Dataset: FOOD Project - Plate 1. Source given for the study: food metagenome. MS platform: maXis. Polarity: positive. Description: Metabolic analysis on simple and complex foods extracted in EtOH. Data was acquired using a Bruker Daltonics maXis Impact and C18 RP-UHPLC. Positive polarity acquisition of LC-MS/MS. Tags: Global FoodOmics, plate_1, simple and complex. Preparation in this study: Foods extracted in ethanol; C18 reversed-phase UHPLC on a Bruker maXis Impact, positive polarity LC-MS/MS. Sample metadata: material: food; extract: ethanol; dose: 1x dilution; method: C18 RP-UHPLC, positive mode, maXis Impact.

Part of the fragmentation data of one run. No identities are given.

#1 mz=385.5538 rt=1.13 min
<mzs>110.072 231.125 70.067 235.120 183.150 330.193 84.046 130.051 227.103 129.103 147.077 155.094 266.125 111.075 244.130 86.098 101.072 84.083 302.197 93.046 152.145 83.062</mzs>
<intensities>999 216 156 132 108 93 81 72 70 67 65 64 64 61 48 46 42 38 33 32 32 31</intensities>

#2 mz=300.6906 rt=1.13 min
<mzs>129.103 84.083 110.074 70.068 276.156 183.149 86.097 72.083 116.071 120.082 130.090 240.134 239.152 272.139 210.161 231.111 112.088 185.104 226.130 205.093 84.046 138.126</mzs>
<intensities>999 492 175 164 136 129 123 115 86 84 81 69 66 60 59 58 56 54 51 47 43 42</intensities>

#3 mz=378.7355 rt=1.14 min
<mzs>129.103 276.155 226.154 84.083 325.224 72.083 130.106 70.068 300.690 228.169 256.166 148.062 375.225 259.130 157.097 183.148 227.160 110.073 277.158 301.190 130.051 326.227</mzs>
<intensities>999 180 157 143 113 83 81 79 78 62 53 46 44 41 38 32 29 29 24 22 22 22</intensities>

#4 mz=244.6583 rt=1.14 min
<mzs>129.103 84.082 72.083 84.047 130.106 240.132 85.086 102.055 147.114 130.088 112.077 111.092 139.086 86.097 222.123 127.087 195.114 110.074 223.107 120.080 215.081 218.105</mzs>
<intensities>999 699 145 113 62 52 48 37 36 36 28 25 24 23 21 19 19 19 19 19 16 16</intensities>

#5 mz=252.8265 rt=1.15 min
<mzs>129.103 84.082 72.083 70.067 130.106 183.149 138.128 130.051 84.045 85.086 102.056 228.170 101.108 210.160 136.077 200.177 147.113 148.062 157.101 111.092 226.153 127.087</mzs>
<intensities>999 694 222 191 80 77 63 49 47 44 35 30 28 27 27 25 24 24 21 20 19 19</intensities>

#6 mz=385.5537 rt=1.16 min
<mzs>110.072 231.124 70.067 235.120 183.150 330.193 84.046 147.077 227.103 130.051 129.103 155.093 111.075 266.125 244.130 101.072 86.098 93.046 84.083 83.062 152.144 232.128</mzs>
<intensities>999 216 156 131 102 101 79 75 74 72 67 65 58 58 45 43 43 37 37 36 34 32</intensities>

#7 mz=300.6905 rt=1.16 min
<mzs>129.103 84.082 70.067 276.155 130.105 183.149 110.071 72.083 259.130 272.135 240.135 84.045 228.168 226.155 195.114 101.109 116.070 111.092 147.116 258.145 210.160 231.099</mzs>
<intensities>999 465 261 122 87 85 76 62 60 60 57 57 52 51 48 40 37 34 34 34 32 31</intensities>

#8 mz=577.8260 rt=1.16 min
<mzs>244.130 110.072 147.077 577.827 235.119 245.133 129.103 330.193 231.125 186.125 458.288 227.103 509.296 70.067 266.125 456.265 333.180 568.818 183.150 130.051 442.268 436.232</mzs>
<intensities>999 587 297 278 197 135 131 108 98 86 84 81 73 70 69 67 58 55 53 51 51 49</intensities>

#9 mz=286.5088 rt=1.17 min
<mzs>129.103 84.082 70.067 72.083 130.106 120.081 110.072 183.150 84.046 240.135 102.056 228.171 226.156 210.160 231.098 138.129 85.085 195.113 168.103 258.146 200.177 213.125</mzs>
<intensities>999 417 145 122 74 63 48 45 37 37 35 34 33 28 27 25 20 20 18 17 17 17</intensities>

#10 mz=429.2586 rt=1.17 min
<mzs>129.103 183.150 200.103 201.088 226.155 70.067 351.214 218.114 211.144 228.171 84.082 377.203 325.224 130.106 72.083 240.135 231.098 351.715 86.098 120.066 157.098 184.153</mzs>
<intensities>999 390 214 191 189 149 125 102 94 92 91 91 88 74 63 62 58 58 53 52 48 48</intensities>

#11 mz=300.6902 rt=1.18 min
<mzs>129.103 84.082 70.067 276.157 183.151 259.129 130.050 130.107 72.083 85.086 84.046 148.061 226.154 228.172 110.072 102.055 240.133 101.109 147.112 138.128 71.071 112.076</mzs>
<intensities>999 554 241 129 96 85 80 78 63 44 42 40 37 36 35 33 33 31 30 30 29 28</intensities>

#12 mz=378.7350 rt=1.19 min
<mzs>129.103 276.156 226.156 84.082 325.223 72.083 300.690 130.106 228.171 70.067 259.129 375.224 256.166 148.061 183.150 157.098 227.159 210.161 301.193 130.050 277.159 101.109</mzs>
<intensities>999 172 160 129 104 79 76 73 64 63 54 47 44 36 36 33 28 24 22 20 20 18</intensities>

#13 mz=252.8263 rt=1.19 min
<mzs>129.103 84.082 70.067 72.083 183.150 130.106 84.046 138.128 85.086 130.051 148.061 102.056 210.162 226.156 147.114 101.108 228.171 112.077 111.093 71.070 200.176 157.098</mzs>
<intensities>999 663 235 190 78 66 62 55 42 36 30 29 27 26 24 23 23 20 19 15 14 14</intensities>

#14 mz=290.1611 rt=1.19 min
<mzs>129.103 120.081 84.082 244.166 186.124 147.114 72.083 157.098 158.101 130.087 130.105 70.067 121.085 169.098 139.088 276.156 205.101 203.121 103.055 104.054 141.103 84.046</mzs>
<intensities>999 649 360 160 142 136 128 120 94 83 77 71 59 57 56 47 47 43 41 40 40 37</intensities>

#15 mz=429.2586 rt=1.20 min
<mzs>129.103 183.150 226.155 200.104 201.087 70.067 351.215 130.105 325.224 228.171 377.203 84.082 218.114 72.083 211.144 240.135 231.099 339.204 351.714 184.153 256.166 86.097</mzs>
<intensities>999 315 175 163 162 131 123 90 88 86 85 83 76 70 64 58 55 46 45 43 41 36</intensities>

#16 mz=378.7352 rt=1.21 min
<mzs>129.103 276.156 226.156 84.082 325.224 130.106 72.083 70.067 228.171 300.691 259.129 375.224 256.166 183.150 148.062 157.098 227.160 210.161 130.050 301.192 102.056 101.108</mzs>
<intensities>999 164 150 143 93 81 79 67 58 56 45 40 38 32 31 29 24 21 18 18 18 18</intensities>

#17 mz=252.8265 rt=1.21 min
<mzs>129.103 84.082 70.067 72.083 183.149 130.106 84.046 138.128 130.051 85.085 148.062 102.056 147.114 210.161 112.077 226.155 111.092 228.172 101.108 71.071 127.087 200.176</mzs>
<intensities>999 669 229 186 69 68 56 56 33 31 28 25 25 24 22 21 18 18 17 17 16 15</intensities>

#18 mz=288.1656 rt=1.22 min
<mzs>129.103 244.166 84.082 147.114 157.098 120.082 70.067 130.087 158.101 72.083 203.122 104.054 205.101 74.062 84.046 226.156 139.087 112.076 186.124 101.072 110.072 245.170</mzs>
<intensities>999 543 519 427 393 365 318 310 306 164 148 143 142 108 98 98 80 79 73 65 58 52</intensities>

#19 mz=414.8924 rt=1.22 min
<mzs>110.072 231.124 245.114 70.067 235.119 330.193 183.150 266.125 129.103 155.093 111.075 227.103 86.098 186.089 84.047 101.072 211.146 93.046 138.067 302.199 323.146 232.127</mzs>
<intensities>999 181 146 142 136 96 88 74 67 61 59 50 50 33 33 33 30 30 30 29 28 28</intensities>

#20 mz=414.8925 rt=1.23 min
<mzs>110.072 231.124 70.067 235.119 245.114 183.150 330.194 129.103 266.125 155.094 111.075 227.104 86.098 101.072 84.046 232.128 186.088 211.144 84.083 138.067 93.046 83.062</mzs>
<intensities>999 182 179 144 142 93 92 73 69 65 58 45 44 35 35 33 33 32 32 29 28 28</intensities>

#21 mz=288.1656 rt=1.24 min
<mzs>129.103 244.166 157.098 147.114 84.082 70.068 158.101 130.087 120.081 205.102 104.054 74.062 203.122 226.155 72.083 101.072 84.046 112.077 245.170 110.071 139.087 187.091</mzs>
<intensities>999 765 631 591 559 434 428 400 341 249 197 194 174 145 137 116 116 112 109 102 95 70</intensities>

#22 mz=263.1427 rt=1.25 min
<mzs>86.098 133.034 150.060 129.103 104.054 69.072 84.082 84.045 110.074 87.102 130.051 70.068 72.082 159.093 144.082 120.081 102.054 169.138 198.110 169.090 151.059 132.079</mzs>
<intensities>999 157 143 130 94 92 82 76 64 57 49 41 38 37 35 33 23 21 20 19 16 15</intensities>

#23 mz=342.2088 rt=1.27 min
<mzs>129.103 110.072 84.083 266.127 181.098 155.094 323.148 116.072 305.138 70.067 229.156 249.099 288.109 86.098 84.046 130.050 209.092 147.078 244.129 248.115 221.104 230.156</mzs>
<intensities>999 926 528 483 456 424 423 341 310 304 269 238 230 224 197 183 155 148 147 119 107 105</intensities>

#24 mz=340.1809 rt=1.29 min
<mzs>110.072 129.103 266.125 155.093 84.082 323.145 305.134 181.098 70.067 249.098 116.072 288.109 130.052 147.078 229.155 86.098 244.132 209.092 227.102 84.046 287.126 324.150</mzs>
<intensities>999 557 548 545 387 342 320 294 290 245 206 201 192 185 147 136 116 109 108 102 94 81</intensities>

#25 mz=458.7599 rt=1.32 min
<mzs>231.171 229.155 129.103 116.071 72.083 132.102 86.098 84.082 232.172 110.073 240.132 186.126 315.170 185.166 357.215 130.105 243.136 244.091 102.056 244.132 230.159 197.130</mzs>
<intensities>999 542 457 321 208 173 142 135 96 91 85 83 63 56 47 46 45 45 45 42 39 38</intensities>

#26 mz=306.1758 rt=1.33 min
<mzs>129.103 84.082 84.045 110.072 240.135 86.098 186.125 130.106 136.077 195.110 168.103 102.055 169.096 70.068 85.085 141.102 241.133 72.081 222.123 178.139 223.104 231.124</mzs>
<intensities>999 573 274 266 222 192 134 121 101 88 83 82 66 63 60 58 58 53 50 46 45 45</intensities>

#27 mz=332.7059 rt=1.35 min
<mzs>129.103 84.082 120.081 240.135 294.182 86.098 197.166 166.086 130.106 277.155 215.140 258.146 85.085 147.113 195.114 121.085 152.144 102.056 243.135 130.088 222.125 84.046</mzs>
<intensities>999 853 468 258 128 126 113 87 79 70 69 53 47 47 41 40 37 36 32 31 30 30</intensities>

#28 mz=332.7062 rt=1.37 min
<mzs>84.082 129.103 120.082 240.135 86.098 197.166 294.182 166.088 130.106 277.155 85.086 215.139 258.146 121.085 102.056 147.113 84.046 195.113 139.087 241.135 130.088 222.125</mzs>
<intensities>999 968 459 211 140 125 119 70 63 55 55 52 43 43 42 39 36 36 36 30 30 30</intensities>

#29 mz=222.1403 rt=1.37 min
<mzs>84.082 129.103 120.082 84.046 85.086 146.129 86.097 103.055 112.077 136.076 130.106 111.092 69.072 102.055 121.085 152.144 101.109 119.050 139.088</mzs>
<intensities>999 461 180 93 52 50 46 43 38 34 25 19 18 17 16 16 15 14 13</intensities>

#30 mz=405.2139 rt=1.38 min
<mzs>129.103 110.072 231.124 133.062 240.136 86.098 70.068 84.082 84.046 246.163 183.150 251.157 171.112 120.080 157.104 72.083 101.072 130.106 226.156 232.130 155.094 254.162</mzs>
<intensities>999 678 315 288 195 178 173 158 152 149 136 131 121 109 102 92 91 87 87 81 79 75</intensities>

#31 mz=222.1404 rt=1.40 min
<mzs>84.083 129.103 120.082 84.046 146.130 85.085 103.055 112.077 86.098 130.106 69.072 111.092 136.077 102.056 139.088 121.086 91.055 152.143 101.107</mzs>
<intensities>999 420 148 77 66 59 41 40 39 27 22 21 18 17 15 14 13 12 11</intensities>

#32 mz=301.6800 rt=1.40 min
<mzs>84.082 129.103 86.098 183.150 84.046 210.160 102.056 138.128 132.102 200.177 297.191 198.124 136.040 139.088 72.083 227.186 211.145 228.171 226.084 195.113 197.129 184.153</mzs>
<intensities>999 634 395 381 281 266 172 155 135 124 124 99 90 81 81 80 71 71 68 67 60 57</intensities>

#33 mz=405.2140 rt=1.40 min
<mzs>129.103 110.072 133.061 86.098 70.068 231.124 171.114 251.156 183.150 240.136 84.083 84.046 130.106 143.118 271.186 72.083 254.161 232.128 157.102 101.073 120.082 246.166</mzs>
<intensities>999 742 655 354 323 322 292 179 178 175 153 130 127 124 124 122 119 117 112 101 95 95</intensities>

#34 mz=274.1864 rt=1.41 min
<mzs>120.082 84.082 129.103 136.077 253.166 175.120 112.088 225.171 183.114 84.046 86.098 70.067 185.104 157.110 183.151 158.094 165.055 270.193 116.072 119.050 138.092 115.088</mzs>
<intensities>999 614 447 381 371 366 273 245 229 204 193 173 167 142 135 131 124 115 113 113 106 105</intensities>

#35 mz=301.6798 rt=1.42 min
<mzs>84.082 129.103 86.098 183.150 84.046 210.161 102.056 138.128 198.124 132.103 200.176 227.188 297.193 136.040 197.128 130.106 85.085 195.113 72.083 226.084 139.087 101.109</mzs>
<intensities>999 628 363 357 302 240 202 141 138 133 97 88 85 81 79 67 67 65 65 62 60 58</intensities>

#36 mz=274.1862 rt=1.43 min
<mzs>120.082 84.082 129.103 175.120 136.077 253.167 112.087 225.172 84.046 70.068 86.097 183.113 158.094 183.150 72.083 185.103 116.072 119.050 115.088 157.110 165.054 270.193</mzs>
<intensities>999 734 422 396 332 290 234 230 218 195 180 165 162 124 121 117 116 115 114 110 98 95</intensities>

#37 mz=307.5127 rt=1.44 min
<mzs>120.081 129.103 84.082 240.135 110.072 121.086 72.083 103.055 186.124 133.061 139.087 183.150 130.106 286.141 297.153 84.047 205.098 141.102 231.123 195.114 222.124 86.097</mzs>
<intensities>999 852 270 161 159 109 97 88 85 74 59 53 40 37 36 35 34 30 27 26 26 25</intensities>

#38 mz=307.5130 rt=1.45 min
<mzs>120.082 129.103 110.073 84.083 72.083 240.136 121.085 186.123 103.055 86.099 133.061 231.124 70.068 84.045 130.103 155.093 183.148 258.144 111.074 235.120 195.110 210.160</mzs>
<intensities>999 832 358 323 119 115 114 88 86 84 80 71 56 53 50 49 43 39 39 38 37 37</intensities>

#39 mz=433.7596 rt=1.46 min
<mzs>244.130 147.077 226.119 425.251 70.067 356.193 384.226 227.104 115.087 354.216 198.124 159.113 129.103 297.195 245.132 407.243 328.201 130.051 311.186 240.135 72.084 84.081</mzs>
<intensities>999 531 512 410 263 220 213 203 202 199 187 174 154 153 151 146 142 140 133 131 128 109</intensities>

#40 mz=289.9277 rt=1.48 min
<mzs>110.072 84.082 129.103 178.134 120.081 223.156 86.098 103.055 205.133 155.094 111.076 83.062 139.087 84.047 251.150 240.134 209.092 222.161 93.045 224.170 111.091 130.106</mzs>
<intensities>999 721 551 373 365 284 127 68 60 58 57 56 55 50 48 47 45 45 43 42 40 38</intensities>

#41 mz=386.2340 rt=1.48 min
<mzs>110.072 129.103 223.156 84.083 120.082 178.135 86.097 240.134 251.151 226.118 166.087 209.093 294.183 347.181 243.142 138.066 155.092 111.075 224.158 130.106 222.160 205.133</mzs>
<intensities>999 821 474 438 408 253 173 139 132 107 90 84 74 73 66 61 55 54 51 49 46 44</intensities>

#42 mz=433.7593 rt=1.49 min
<mzs>244.129 147.077 226.118 425.252 308.159 70.067 227.108 198.124 384.222 354.215 130.052 356.195 391.195 328.199 115.088 297.192 239.150 245.132 72.083 84.082 129.105 384.727</mzs>
<intensities>999 497 424 353 296 271 250 250 210 188 183 177 162 149 144 136 124 124 123 121 116 112</intensities>

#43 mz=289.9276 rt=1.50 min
<mzs>110.072 84.083 129.103 120.082 178.135 223.156 86.098 139.088 155.094 103.055 205.134 93.046 111.075 251.151 83.062 111.091 179.137 138.067 85.085 209.093 95.061 224.170</mzs>
<intensities>999 835 557 441 364 260 120 73 69 68 63 63 60 57 54 50 47 44 44 43 42 42</intensities>

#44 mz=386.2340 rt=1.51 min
<mzs>110.072 129.103 223.156 84.082 120.082 178.134 240.136 86.098 166.087 209.093 251.151 226.120 347.183 224.157 294.180 138.067 130.105 111.073 155.093 243.144 84.046 302.161</mzs>
<intensities>999 850 481 458 448 284 119 109 103 90 86 75 71 68 66 60 58 57 53 48 45 44</intensities>

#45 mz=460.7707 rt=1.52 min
<mzs>244.130 147.077 110.073 231.124 266.123 227.105 155.092 86.097 130.051 129.102 187.108 323.145 70.067 245.133 186.125 84.046 373.735 305.131 408.232 434.216 101.071 436.233</mzs>
<intensities>999 576 529 374 330 276 243 243 234 194 182 173 163 145 139 126 107 104 94 88 86 85</intensities>

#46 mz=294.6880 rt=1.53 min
<mzs>84.082 129.103 120.082 174.135 157.108 112.088 86.097 225.172 110.072 70.068 115.088 242.196 183.150 205.135 139.087 103.055 209.091 111.093 226.120 240.135 136.076 85.086</mzs>
<intensities>999 788 488 483 357 272 190 178 126 123 117 114 107 105 103 99 90 79 76 73 71 70</intensities>

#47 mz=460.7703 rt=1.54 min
<mzs>244.130 187.108 147.078 110.072 231.125 129.102 266.126 155.093 130.050 227.102 86.098 215.103 133.062 186.090 246.142 361.235 70.066 379.240 84.082 325.203 408.241 245.131</mzs>
<intensities>999 805 769 660 454 359 329 302 283 269 267 237 233 185 162 157 151 142 138 135 127 116</intensities>

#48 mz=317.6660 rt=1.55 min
<mzs>129.103 201.124 84.082 156.103 86.098 141.103 260.107 150.060 213.087 205.097 133.033 167.083 88.041 261.090 104.054 112.077 84.046 194.129 252.171 177.104 222.126 240.135</mzs>
<intensities>999 712 560 399 309 221 166 159 134 123 112 106 105 90 84 82 79 78 75 73 70 69</intensities>

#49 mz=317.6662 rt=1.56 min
<mzs>129.103 84.082 201.124 156.103 86.098 150.060 141.103 205.098 213.088 260.108 88.041 167.082 112.077 84.046 261.092 133.033 194.129 104.054 130.106 240.135 183.114 113.108</mzs>
<intensities>999 700 614 387 346 210 207 164 163 160 146 135 128 127 118 101 93 91 85 84 75 73</intensities>

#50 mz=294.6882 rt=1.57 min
<mzs>84.083 129.103 174.136 120.081 157.109 112.088 110.071 225.171 70.067 242.198 86.098 205.134 209.094 98.060 270.195 130.104 84.046 183.149 226.119 139.086 103.053 115.087</mzs>
<intensities>999 876 517 465 424 274 194 186 184 183 141 135 110 109 99 89 85 83 83 80 79 68</intensities>

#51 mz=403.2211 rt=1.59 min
<mzs>110.072 231.123 70.067 129.104 84.046 84.082 86.098 246.164 240.137 183.149 224.113 271.187 251.155 254.161 136.076 252.109 382.254 333.202 159.114 365.232 335.216 232.127</mzs>
<intensities>999 543 422 419 283 246 244 209 193 181 159 157 153 150 141 131 125 122 119 117 114 112</intensities>

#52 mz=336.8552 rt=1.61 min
<mzs>110.073 86.098 231.124 70.067 266.126 129.103 155.093 84.083 84.045 130.051 323.148 266.160 225.159 101.072 288.109 232.127 305.137 249.100 102.055 143.118 138.067 186.088</mzs>
<intensities>999 716 664 448 355 324 268 251 233 165 141 130 106 104 104 101 101 97 90 88 83 82</intensities>

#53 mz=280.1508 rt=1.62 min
<mzs>110.072 175.120 272.172 255.146 159.060 111.057 86.098 70.068 116.071 158.093 207.077 124.038 218.111 140.082 120.082 157.134 130.098 235.118 233.142 205.120 136.041 153.070</mzs>
<intensities>999 580 312 211 204 146 144 142 105 101 92 90 88 77 72 63 61 60 54 53 49 46</intensities>

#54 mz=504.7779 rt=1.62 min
<mzs>245.113 110.072 231.124 266.124 129.103 155.094 246.117 70.067 332.144 157.099 185.093 504.777 436.231 249.097 379.245 323.142 361.238 227.103 86.099 408.233 242.186 84.083</mzs>
<intensities>999 261 202 187 182 140 133 130 88 87 84 73 71 62 59 56 55 55 54 51 48 44</intensities>

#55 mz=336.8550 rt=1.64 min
<mzs>110.072 231.124 86.098 70.067 155.094 129.102 84.083 266.126 84.045 323.146 130.052 266.159 305.135 176.118 186.087 148.060 169.062 152.146 101.071 316.696 249.098 276.111</mzs>
<intensities>999 426 369 357 245 184 177 160 136 107 103 92 92 86 82 78 72 65 61 61 60 55</intensities>

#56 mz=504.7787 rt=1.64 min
<mzs>245.113 110.072 231.124 266.126 155.093 86.099 129.102 70.068 246.118 157.097 332.146 504.778 361.233 436.231 408.238 323.146 242.186 186.091 185.095 286.143 148.061 219.135</mzs>
<intensities>999 221 204 187 152 126 123 120 117 110 77 72 67 64 60 54 54 51 48 47 47 45</intensities>

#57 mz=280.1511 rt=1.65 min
<mzs>110.072 175.120 272.172 120.081 159.059 111.058 255.147 86.098 124.042 158.092 207.078 70.067 130.090 129.103 273.173 116.072 104.054 183.115 83.063 84.081 147.112 185.103</mzs>
<intensities>999 723 569 258 237 191 182 166 140 140 131 128 111 110 96 91 90 81 77 77 74 71</intensities>

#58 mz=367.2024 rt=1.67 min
<mzs>130.066 129.103 84.082 159.092 226.155 84.046 209.129 70.067 256.144 181.097 284.140 170.060 125.072 208.145 131.069 265.167 132.082 327.204 133.061 362.202 155.083 234.109</mzs>
<intensities>999 648 466 391 340 262 220 178 164 148 128 105 102 101 98 94 92 92 87 86 84 64</intensities>

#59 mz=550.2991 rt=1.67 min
<mzs>226.155 550.300 129.103 459.257 84.082 234.109 256.145 284.139 159.093 133.061 70.068 385.190 125.071 217.083 486.254 541.296 513.245 227.157 362.204 130.066 412.233 541.789</mzs>
<intensities>999 721 700 572 516 361 287 275 264 231 203 191 184 168 167 162 156 150 134 111 106 103</intensities>

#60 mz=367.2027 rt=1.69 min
<mzs>130.066 129.103 84.082 159.093 226.156 84.046 209.129 70.067 256.143 181.097 125.072 133.062 284.140 170.060 101.071 208.145 265.167 131.069 327.204 144.081 238.121 234.109</mzs>
<intensities>999 635 486 365 295 267 220 189 140 140 134 113 103 103 94 88 86 73 69 68 67 66</intensities>

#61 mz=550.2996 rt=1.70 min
<mzs>226.156 129.103 550.298 459.256 84.082 234.109 133.061 256.145 284.140 159.093 541.791 385.187 327.200 484.274 513.252 412.235 227.159 460.262 125.072 217.082 442.233 209.130</mzs>
<intensities>999 767 606 540 490 375 336 316 272 163 156 154 130 129 125 121 120 118 116 114 113 111</intensities>

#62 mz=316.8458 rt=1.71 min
<mzs>216.124 129.103 159.065 84.083 176.092 217.127 115.039 72.083 173.094 99.046 150.059 130.107 85.066 102.092 110.074 144.067 292.176 84.046 188.108 157.102 133.032 205.099</mzs>
<intensities>999 972 455 361 186 142 139 134 115 107 90 80 75 75 61 57 54 51 51 48 47 44</intensities>

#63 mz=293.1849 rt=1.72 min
<mzs>244.166 147.114 86.098 84.046 129.103 70.067 130.087 120.082 197.129 84.082 72.083 215.140 129.067 102.056 226.155 245.170 169.134 170.118 136.076 186.092 148.116 209.129</mzs>
<intensities>999 784 607 603 552 528 522 494 469 414 273 264 233 181 166 154 93 77 75 68 62 59</intensities>
